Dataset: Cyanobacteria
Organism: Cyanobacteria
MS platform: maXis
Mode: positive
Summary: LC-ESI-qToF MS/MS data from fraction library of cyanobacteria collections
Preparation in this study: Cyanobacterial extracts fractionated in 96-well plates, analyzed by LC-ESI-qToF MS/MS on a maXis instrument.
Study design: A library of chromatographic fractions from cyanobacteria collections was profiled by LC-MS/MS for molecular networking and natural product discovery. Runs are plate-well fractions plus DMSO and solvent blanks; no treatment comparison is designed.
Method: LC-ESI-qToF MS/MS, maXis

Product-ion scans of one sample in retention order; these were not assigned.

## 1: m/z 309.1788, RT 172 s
(309.1767, 1000) (307.1635, 325) (248.9756, 153) (196.0542, 133) (201.0404, 126) (251.0841, 124) (164.0567, 117) (173.0692, 117) (232.9555, 117) (163.1174, 115) (277.1531, 115) (165.1394, 113) (249.1531, 113) (301.0808, 113) (202.0435, 111) (154.0948, 108) (255.1848, 108) (263.0627, 108)

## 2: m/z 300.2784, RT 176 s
(300.2774, 1000) (140.1415, 42) (171.1270, 36) (224.1193, 31) (282.1783, 31) (256.0479, 29) (220.0997, 28) (141.1450, 28) (240.9881, 28) (235.1760, 26) (264.2347, 25) (264.7369, 23) (226.1475, 22) (114.0575, 21) (188.1192, 20) (190.0267, 20) (230.0485, 20) (167.0611, 20)

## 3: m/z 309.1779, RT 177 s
(309.1781, 1000) (307.1645, 153) (275.1992, 109) (281.0576, 73) (150.0993, 70) (250.1806, 67) (270.0825, 66) (105.0475, 64) (123.1165, 64) (259.0824, 64) (234.1021, 62) (266.0515, 62) (299.1199, 62) (195.1363, 61) (260.0764, 61) (206.9164, 60) (174.0528, 59) (273.2382, 59)

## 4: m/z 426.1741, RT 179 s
(426.1742, 1000) (408.1623, 411) (380.1680, 178) (409.1656, 81) (336.1407, 64) (381.1712, 45) (222.0728, 41) (194.0796, 40) (308.1433, 38) (410.1688, 27) (252.1165, 24) (324.1438, 24) (238.0362, 18) (176.0668, 15) (365.1610, 15) (408.0318, 15) (424.2353, 14) (209.1382, 13)

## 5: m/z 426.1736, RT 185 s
(426.1726, 1000) (408.1632, 452) (380.1678, 399) (424.1599, 269) (194.0806, 194) (381.1723, 161) (409.1643, 139) (308.1433, 119) (324.1347, 110) (142.9380, 94) (336.1417, 92) (355.1250, 92) (367.1797, 91) (410.1638, 82) (351.2404, 78) (125.0596, 75) (349.1473, 74) (415.2677, 73)

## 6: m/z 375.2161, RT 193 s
(336.2086, 1000) (360.2096, 959) (187.0967, 820) (205.0082, 806) (83.9288, 750) (276.9383, 750) (299.1987, 750) (320.7492, 736) (300.2014, 722) (267.0683, 709) (354.8994, 709) (138.0550, 695) (127.1157, 681) (342.0177, 667) (353.7404, 667) (356.1750, 653) (194.0754, 639) (298.1428, 639)

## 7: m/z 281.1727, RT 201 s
(281.1726, 1000) (203.1035, 229) (263.1593, 176) (279.1975, 68) (219.1747, 65) (238.0498, 53) (206.1470, 51) (135.1188, 50) (244.1293, 46) (101.1154, 44) (220.1302, 44) (197.2019, 43) (207.1026, 40) (256.8799, 40) (179.0589, 39) (235.1028, 39) (125.0131, 38) (175.2021, 37)

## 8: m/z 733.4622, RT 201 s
(378.2238, 1000) (379.2297, 223) (281.1707, 152) (380.2249, 97) (160.0340, 62) (376.2150, 59) (380.1925, 51) (378.1153, 44) (361.2188, 41) (154.9860, 39) (548.2812, 39) (575.5344, 39) (138.0640, 35) (366.1673, 35) (195.0862, 35) (356.2345, 35) (627.0402, 34) (730.3787, 34)

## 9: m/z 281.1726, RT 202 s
(281.1730, 1000) (263.1604, 177) (203.1050, 100) (264.1682, 36) (279.1899, 27) (219.1709, 26) (279.1528, 25) (204.1055, 24) (248.1040, 20) (168.1433, 18) (169.0840, 18) (228.0520, 17) (141.0898, 17) (227.0553, 16) (116.0278, 16) (204.9970, 16) (167.1387, 15) (205.0626, 15)

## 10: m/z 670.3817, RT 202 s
(396.2097, 1000) (670.3800, 841) (491.2826, 263) (397.2171, 185) (509.2963, 179) (510.2940, 144) (378.1988, 106) (321.1812, 88) (391.2321, 68) (202.0526, 66) (299.1913, 61) (572.2588, 58) (522.3892, 57) (492.2856, 52) (177.0908, 51) (400.2101, 51) (617.3049, 51) (522.3255, 50)

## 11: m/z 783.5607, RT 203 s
(783.5615, 1000) (686.8004, 106) (293.1945, 87) (700.3181, 81) (735.8463, 80) (408.1968, 76) (351.1514, 74) (304.1805, 73) (426.2336, 73) (741.2931, 73) (742.5997, 70) (607.2829, 67) (765.5473, 67) (416.2016, 66) (764.5188, 66) (267.1499, 60) (438.1914, 60) (440.8494, 60)

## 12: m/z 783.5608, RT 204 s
(783.5582, 1000) (523.2127, 108) (781.7457, 103) (765.5543, 94) (474.1770, 86) (521.2615, 86) (436.1896, 82) (709.8199, 82) (330.1673, 78) (674.0031, 76) (261.1559, 74) (713.9673, 74) (229.0629, 73) (259.9640, 73) (373.7507, 73) (627.3688, 73) (325.1883, 71) (475.2177, 71)

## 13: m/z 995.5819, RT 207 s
(995.5779, 1000) (991.5378, 96) (767.4546, 95) (560.2622, 92) (253.1548, 81) (690.3359, 80) (436.1564, 75) (947.0502, 75) (692.3563, 72) (527.1444, 70) (462.1495, 69) (506.2531, 69) (953.5537, 69) (147.0860, 67) (384.0675, 67) (470.3104, 67) (253.8456, 66) (646.1215, 66)

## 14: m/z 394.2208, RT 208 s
(278.0998, 1000) (394.2207, 935) (279.1037, 148) (194.0777, 59) (193.0722, 56) (181.0462, 48) (376.2111, 43) (280.0962, 34) (225.0592, 34) (249.0915, 25) (279.1582, 22) (281.1659, 22) (377.2099, 20)

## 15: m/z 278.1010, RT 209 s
(263.1616, 1000) (278.0975, 370) (223.1705, 354) (235.1342, 350) (232.1217, 218) (250.0140, 218) (140.9883, 214) (189.0377, 214) (195.1031, 206) (238.1492, 206) (265.1565, 206) (192.1536, 198) (125.0310, 195) (216.1590, 195) (261.1433, 195) (155.0356, 191) (194.1313, 191) (208.1294, 179)

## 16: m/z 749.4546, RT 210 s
(378.2266, 1000) (394.2181, 679) (278.0991, 560) (379.2264, 331) (376.2105, 242) (279.1029, 212) (395.2149, 164) (360.2125, 161) (263.1609, 123) (280.1004, 110) (535.1203, 92) (625.2165, 92) (219.1830, 89) (293.3543, 84) (279.2383, 83) (493.2873, 83) (193.0730, 78) (676.9509, 78)

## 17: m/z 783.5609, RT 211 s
(783.5585, 1000) (416.1944, 20) (781.5424, 18) (394.2188, 14) (671.4343, 12) (781.4632, 12) (563.2545, 10) (672.4464, 9) (550.6970, 9) (648.3029, 8) (650.8392, 8) (282.1760, 8) (781.2885, 8) (413.1936, 8) (767.5693, 8) (408.2203, 8) (461.7040, 8) (765.5529, 8)

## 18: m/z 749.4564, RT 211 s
(378.2213, 1000) (394.2171, 724) (278.0998, 519) (376.2100, 280) (360.2139, 230) (379.2328, 224) (395.2258, 201) (377.2121, 116) (361.2108, 98) (279.1035, 96) (354.1708, 71) (394.1487, 71) (660.1182, 71) (697.7806, 68) (359.2077, 67) (139.0520, 66) (239.0463, 66) (263.1794, 66)

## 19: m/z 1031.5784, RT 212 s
(1031.5707, 1000) (1027.5297, 239) (963.5491, 188) (784.5598, 124) (278.0920, 113) (964.5389, 93) (550.2720, 84) (670.3747, 81) (485.2529, 78) (492.2867, 78) (533.9652, 78) (1026.5337, 78) (535.2814, 76) (647.3303, 76) (652.4091, 76) (911.5269, 73) (925.1214, 73) (508.1305, 72)

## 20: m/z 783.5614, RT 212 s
(783.5604, 1000) (671.4321, 19) (781.5380, 19) (781.4054, 18) (394.2177, 15) (416.1982, 13) (765.5424, 8) (766.5537, 8) (372.2339, 7) (410.1941, 6) (278.0994, 6) (702.3211, 6) (304.2222, 5) (403.7097, 5) (508.2885, 5)

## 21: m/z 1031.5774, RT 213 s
(1031.5785, 1000) (1027.5171, 101) (1028.5302, 89) (1026.5480, 86) (396.2464, 84) (301.1543, 72) (784.5530, 71) (963.5576, 71) (339.2448, 68) (912.9171, 67) (286.1522, 65) (535.2086, 65) (986.9684, 65) (1028.9293, 64) (658.8774, 63) (424.1448, 61) (647.2302, 61) (956.6357, 61)

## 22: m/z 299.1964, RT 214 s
(181.0463, 1000) (297.1687, 520) (182.0503, 163) (267.0721, 92) (175.0943, 84) (200.0941, 70) (281.1723, 68) (144.1029, 67) (259.1562, 67) (270.1350, 66) (230.0734, 64) (125.0243, 63) (257.2418, 63) (272.0848, 63) (118.0692, 62) (163.0214, 62) (168.1022, 62) (176.9930, 62)

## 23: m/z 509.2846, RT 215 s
(507.2785, 1000) (506.7769, 938) (506.2761, 863) (509.2816, 718) (299.1947, 267) (382.2031, 238) (336.1508, 199) (447.2497, 194) (307.1245, 171) (144.0939, 168) (392.7284, 166) (441.7779, 161) (386.2043, 158) (398.7346, 158) (316.6673, 153) (506.0073, 153) (278.0993, 150) (318.2240, 145)

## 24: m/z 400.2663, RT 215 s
(400.2668, 1000) (391.2610, 136) (382.2518, 101) (391.7600, 73) (382.7577, 64) (335.2000, 45) (373.2466, 45) (343.6720, 41) (160.0359, 37) (361.1439, 33) (205.1597, 31) (305.1988, 31) (351.2525, 29) (365.1668, 27) (376.2758, 25) (354.2395, 24) (338.2093, 23) (333.3253, 23)

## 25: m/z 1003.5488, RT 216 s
(1003.5496, 1000) (356.2427, 395) (469.2976, 314) (631.3788, 283) (631.4144, 257) (303.1841, 249) (687.2343, 211) (999.5804, 199) (956.1321, 195) (269.0894, 188) (450.1590, 184) (182.1107, 180) (286.1862, 180) (349.1073, 176) (483.3154, 176) (692.3574, 172) (227.0705, 169) (228.1425, 169)

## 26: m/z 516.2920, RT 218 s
(513.2823, 1000) (513.7840, 931) (516.2892, 589) (514.2897, 538) (514.7873, 257) (167.1415, 155) (383.7205, 149) (448.2449, 136) (447.7426, 129) (514.7520, 129) (334.6756, 123) (336.1870, 123) (341.1781, 121) (440.7448, 118) (299.1964, 108) (178.0031, 105) (497.8027, 103) (245.0776, 102)

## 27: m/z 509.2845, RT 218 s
(506.7755, 1000) (506.2740, 670) (507.2765, 481) (509.2849, 447) (507.7804, 206) (373.1969, 142) (370.2039, 129) (100.1092, 125) (335.1856, 125) (343.1822, 125) (438.7373, 101) (207.1067, 97) (225.1698, 93) (369.7216, 92) (327.6970, 88) (370.1437, 88) (485.2416, 88) (161.1134, 84)

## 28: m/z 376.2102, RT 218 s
(376.2100, 1000) (297.1674, 63) (279.1557, 47) (194.0765, 20) (280.1614, 14) (181.0469, 13) (360.2126, 12) (188.0998, 11) (374.7069, 10) (355.2345, 10) (340.2405, 10) (374.2061, 10) (356.2301, 9) (136.0354, 9) (373.7095, 8) (138.0506, 8) (354.1689, 7) (317.1130, 7)

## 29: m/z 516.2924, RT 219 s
(513.2823, 1000) (513.7863, 890) (516.2886, 462) (514.2826, 399) (335.1874, 145) (356.1905, 94) (448.2595, 94) (406.1772, 92) (506.2828, 87) (514.7861, 87) (451.2425, 85) (299.1966, 85) (134.0977, 81) (514.2309, 81) (392.2173, 77) (439.2288, 70) (334.1679, 63) (222.1068, 60)

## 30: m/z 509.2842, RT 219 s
(506.7781, 1000) (509.2814, 772) (506.2757, 696) (507.2736, 359) (392.2123, 270) (507.7706, 262) (441.2473, 242) (440.2511, 228) (335.1856, 166) (405.1814, 166) (357.2037, 141) (166.1244, 128) (449.7567, 122) (383.7238, 119) (364.1852, 112) (373.1502, 112) (317.6741, 107) (440.7583, 107)
